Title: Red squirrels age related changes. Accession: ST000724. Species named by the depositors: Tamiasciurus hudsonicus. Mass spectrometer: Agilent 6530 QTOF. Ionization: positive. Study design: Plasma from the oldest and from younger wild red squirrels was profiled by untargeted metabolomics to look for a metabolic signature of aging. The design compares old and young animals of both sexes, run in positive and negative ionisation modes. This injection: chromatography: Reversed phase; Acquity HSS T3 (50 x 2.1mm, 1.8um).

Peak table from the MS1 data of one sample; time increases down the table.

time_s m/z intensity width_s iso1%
29 141.006 3.0e3 3 -
29 188.918 5.2e3 4 -
29 229.944 3.1e3 4 -
30 143.998 7.6e3 4 -
30 318.875 4.2e3 4 -
30 302.899 3.0e3 3 -
30 68.983 7.9e3 4 -
30 66.019 7.3e3 4 -
30 171.992 4.6e3 4 -
30 81.521 4.2e3 4 -
30 118.499 3.3e3 4 -
31 130.966 1.6e4 4 -
31 474.834 1.6e4 3 11
31 182.963 1.5e4 3 -
31 117.998 1.4e4 4 -
31 128.016 1.0e4 4 -
31 97.485 9.8e3 4 -
31 105.474 9.1e3 4 -
31 114.988 9.0e3 4 -
31 88.953 8.9e3 4 -
31 218.912 8.1e3 4 -
31 142.034 6.1e3 4 -
31 369.925 4.6e3 3 -
31 266.017 4.4e3 3 -
31 184.961 4.2e3 3 -
31 156.014 3.6e3 4 -
31 393.879 3.5e3 3 -
31 259.937 3.3e3 4 -
31 300.905 3.1e3 3 -
31 176.971 3.1e3 4 -
31 116.986 3.0e3 4 -
31 414.387 3.0e3 3 -
31 442.878 1.3e4 4 32
31 265.015 1.3e4 3 -
31 312.921 9.6e3 4 36
31 572.836 7.8e3 3 54
31 414.884 6.9e3 4 37
31 216.940 6.0e3 4 -
31 398.906 5.9e3 3 -
31 267.013 5.0e3 3 20
